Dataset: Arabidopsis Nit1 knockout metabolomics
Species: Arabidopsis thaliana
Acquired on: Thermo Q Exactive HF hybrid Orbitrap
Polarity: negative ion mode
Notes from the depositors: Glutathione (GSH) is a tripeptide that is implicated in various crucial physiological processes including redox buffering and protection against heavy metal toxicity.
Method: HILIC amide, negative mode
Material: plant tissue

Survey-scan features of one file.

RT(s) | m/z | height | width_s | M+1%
334 | 405.177 | 1.2e6 | 2 | 18
334 | 338.089 | 6.0e5 | 4 | -
334 | 84.768 | 4.6e5 | 6 | -
334 | 179.071 | 4.1e5 | 2 | -
334 | 233.085 | 3.8e5 | 3 | -
334 | 175.024 | 5.2e5 | 14 | -
334 | 315.109 | 5.2e5 | 5 | -
335 | 133.050 | 4.6e5 | 10 | -
336 | 146.965 | 3.9e5 | 8 | -
336 | 241.899 | 3.4e5 | 7 | -
337 | 129.018 | 3.3e6 | 14 | -
337 | 275.152 | 2.8e6 | 4 | 17
337 | 356.084 | 1.8e6 | 4 | 14
337 | 339.093 | 1.4e6 | 5 | 13
337 | 347.026 | 9.5e5 | 8 | 15
337 | 132.867 | 8.3e5 | 4 | -
337 | 435.056 | 6.1e5 | 2 | -
337 | 326.109 | 5.5e5 | 4 | 16
337 | 299.090 | 5.2e5 | 3 | 12
337 | 329.065 | 4.9e5 | 4 | 16
337 | 293.088 | 4.7e5 | 5 | -
337 | 103.002 | 4.7e5 | 7 | -
337 | 362.989 | 3.7e5 | 3 | -
337 | 338.147 | 3.3e5 | 4 | -
337 | 365.036 | 3.2e5 | 8 | -
337 | 233.103 | 3.2e5 | 4 | -
337 | 474.148 | 7.1e5 | 3 | 17
337 | 133.050 | 6.5e5 | 3 | -
337 | 535.146 | 5.7e5 | 3 | 15
337 | 89.023 | 5.3e5 | 2 | -
337 | 387.166 | 4.0e5 | 7 | 28
338 | 99.008 | 2.8e6 | 14 | -
338 | 489.152 | 1.6e6 | 2 | 24
338 | 351.166 | 1.1e6 | 3 | 18
338 | 71.013 | 8.7e5 | 9 | -
338 | 534.139 | 7.4e5 | 5 | -
338 | 405.177 | 7.2e5 | 2 | 19
338 | 134.864 | 6.0e5 | 9 | -
338 | 209.066 | 5.7e5 | 4 | 4
338 | 838.243 | 3.4e5 | 2 | 45
338 | 214.880 | 6.0e5 | 7 | -
338 | 112.984 | 3.4e5 | 26 | -
340 | 508.099 | 3.2e6 | 2 | 20
340 | 561.158 | 2.0e6 | 5 | 24
340 | 464.278 | 1.2e6 | 4 | -
340 | 498.162 | 9.1e5 | 2 | 26
340 | 225.113 | 6.4e5 | 3 | 15
340 | 89.023 | 4.8e5 | 3 | -
340 | 408.043 | 4.4e5 | 3 | 18
340 | 565.193 | 4.3e5 | 2 | 28
340 | 510.075 | 3.8e5 | 2 | 18
340 | 325.078 | 3.2e5 | 8 | -
341 | 427.198 | 4.1e5 | 4 | 22
341 | 191.019 | 2.5e6 | 10 | -
341 | 99.008 | 2.2e6 | 2 | -
341 | 407.110 | 8.5e5 | 3 | 20
341 | 365.124 | 7.1e5 | 3 | 18
341 | 309.062 | 6.4e5 | 4 | 14
341 | 344.027 | 5.0e5 | 4 | -
341 | 413.084 | 4.3e5 | 3 | -
341 | 595.205 | 4.2e5 | 3 | 24
341 | 465.282 | 3.2e5 | 3 | -
342 | 128.034 | 4.5e6 | 12 | -
342 | 306.962 | 4.1e6 | 2 | 6
342 | 457.208 | 3.0e6 | 2 | 25
342 | 411.203 | 1.7e6 | 3 | 24
342 | 473.203 | 1.4e6 | 3 | 24
342 | 206.049 | 1.0e6 | 2 | -
342 | 401.109 | 9.9e5 | 2 | 15
342 | 221.066 | 8.8e5 | 3 | 8
342 | 518.188 | 8.4e5 | 3 | 26
342 | 267.072 | 6.5e5 | 2 | -
342 | 135.011 | 6.4e5 | 8 | -
342 | 100.932 | 6.0e5 | 3 | -
342 | 161.045 | 5.9e5 | 3 | -
342 | 205.123 | 4.0e5 | 3 | 18
342 | 96.959 | 3.5e6 | 1 | -
342 | 187.860 | 1.0e6 | 2 | -
342 | 189.857 | 6.8e5 | 2 | -
342 | 160.841 | 4.7e5 | 2 | -
342 | 162.838 | 4.7e5 | 2 | -
342 | 197.807 | 4.1e5 | 2 | -
342 | 534.183 | 4.1e5 | 2 | 25
342 | 535.149 | 3.4e5 | 2 | -
342 | 134.894 | 3.4e5 | 6 | -
343 | 100.932 | 7.5e5 | 4 | -
344 | 91.002 | 1.8e6 | 5 | -
344 | 223.028 | 7.3e5 | 2 | -
344 | 105.014 | 2.9e6 | 3 | -
344 | 320.959 | 1.3e6 | 3 | -
344 | 194.927 | 1.2e6 | 3 | -
344 | 241.002 | 1.0e6 | 3 | -
344 | 95.951 | 1.0e6 | 3 | -
344 | 518.013 | 9.5e5 | 3 | -
344 | 452.019 | 8.3e5 | 3 | 19
344 | 105.262 | 7.8e5 | 3 | -
344 | 74.989 | 7.2e5 | 3 | -
344 | 95.949 | 5.6e5 | 3 | -
344 | 422.427 | 4.9e5 | 3 | -
344 | 74.990 | 4.8e5 | 3 | -
